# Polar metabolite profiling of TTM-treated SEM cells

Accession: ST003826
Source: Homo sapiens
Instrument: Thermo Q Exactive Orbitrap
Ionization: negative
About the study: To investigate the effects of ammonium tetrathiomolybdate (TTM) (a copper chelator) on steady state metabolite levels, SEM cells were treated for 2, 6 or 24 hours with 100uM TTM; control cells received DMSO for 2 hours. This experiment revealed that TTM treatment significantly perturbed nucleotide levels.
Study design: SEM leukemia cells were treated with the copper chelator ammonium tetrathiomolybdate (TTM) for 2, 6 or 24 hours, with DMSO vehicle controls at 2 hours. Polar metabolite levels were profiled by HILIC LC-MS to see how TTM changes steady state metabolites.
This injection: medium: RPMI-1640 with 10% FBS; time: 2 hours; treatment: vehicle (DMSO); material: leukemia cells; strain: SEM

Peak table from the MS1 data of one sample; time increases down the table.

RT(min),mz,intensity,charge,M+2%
8.76,123.009,7.6e5,-,-
8.78,88.040,1.5e6,-,-
8.78,267.072,1.0e6,-,-
8.78,333.067,9.5e5,-,-
8.78,255.992,4.5e5,-,-
8.78,324.093,4.1e5,-,-
8.78,119.035,3.8e5,-,-
8.78,87.045,3.6e5,-,-
8.78,355.051,3.6e5,-,-
8.78,93.034,3.4e5,-,-
8.78,273.072,3.1e5,-,-
8.78,161.026,2.9e5,-,-
8.80,221.030,1.4e6,-,-
8.80,296.041,7.1e5,-,-
8.82,163.061,6.0e5,-,-
8.82,246.033,4.0e5,-,-
8.84,171.041,6.9e5,-,-
8.84,215.032,3.6e5,-,-
8.84,427.089,3.3e5,-,-
8.86,322.086,6.2e5,-,-
8.86,225.040,3.5e5,-,-
8.86,242.067,2.6e5,-,-
8.86,124.004,2.5e5,-,-
8.88,395.063,7.7e5,-,-
8.90,291.035,2.3e6,-,-
8.90,346.055,1.9e6,-,-
8.90,263.058,3.4e5,-,-
8.90,237.004,3.1e5,-,-
8.90,239.003,2.9e5,-,-
8.90,322.980,2.4e5,-,-
8.92,143.035,7.7e5,-,-
8.92,828.150,4.3e5,-,-
8.92,260.992,4.3e5,-,-
8.92,251.077,4.0e5,-,-
8.92,114.056,4.0e5,-,-
8.92,438.077,3.3e5,-,-
8.92,213.004,2.1e5,-,-
8.94,259.984,1.2e6,-,-
8.94,197.808,7.6e5,-,-
8.94,195.810,7.6e5,-,-
8.94,138.986,6.8e5,-,-
8.94,383.082,5.4e5,-,-
8.94,199.805,4.6e5,-,-
8.94,168.043,4.6e5,-,-
8.94,199.170,3.6e5,-,-
8.94,109.029,3.2e5,-,-
8.94,485.077,3.1e5,-,-
8.94,83.014,3.0e5,-,-
8.94,157.050,2.8e5,-,-
8.94,321.000,2.5e5,-,-
8.96,662.102,2.9e6,1,-
8.96,540.052,1.5e6,-,-
8.96,134.894,4.9e5,-,-
8.96,268.017,3.4e5,-,-
8.97,436.077,5.5e5,-,-
8.97,293.068,5.1e5,-,-
8.97,233.066,2.8e5,-,-
8.99,364.043,3.0e5,-,-
8.99,169.007,2.0e5,-,-
9.01,300.072,1.0e6,-,-
9.01,391.079,9.3e5,-,-
9.01,342.063,7.2e5,-,-
9.01,465.068,7.1e5,-,-
9.01,155.000,6.5e5,-,-
9.01,109.040,4.0e5,-,-
9.01,111.020,3.9e5,-,-
9.01,390.083,3.9e5,-,-
9.01,787.117,3.6e5,-,-
9.01,493.100,2.6e5,-,-
9.03,118.051,2.8e6,-,-
9.03,129.055,6.4e5,-,-
9.03,312.036,5.4e5,-,-
9.03,236.020,5.1e5,-,-
9.03,496.033,4.9e5,-,-
9.03,354.104,3.9e5,-,-
9.03,146.059,3.7e5,-,-
9.03,493.063,3.5e5,-,-
9.03,200.028,2.5e5,-,-
9.03,389.053,2.3e5,-,-
9.05,127.051,2.4e6,-,-
9.05,456.086,1.7e6,-,-
9.05,271.003,8.4e5,-,-
9.05,478.068,2.6e5,-,-
9.07,381.083,2.5e6,1,-
9.07,466.088,1.8e6,-,-
9.07,266.087,1.8e6,-,-
9.07,165.019,1.7e6,-,-
9.07,121.029,1.6e6,-,-
9.07,173.045,1.3e6,-,-
9.07,363.093,9.0e5,-,-
9.07,283.066,7.4e5,-,-
9.07,391.068,6.5e5,-,-
9.07,297.882,6.5e5,-,-
9.07,523.110,5.8e5,-,-
9.07,240.014,4.4e5,-,-
9.07,101.061,3.9e5,-,-
9.07,125.006,3.9e5,-,-
9.07,440.047,3.2e5,-,-
9.07,121.040,3.0e5,-,-
9.07,173.082,2.0e5,-,-
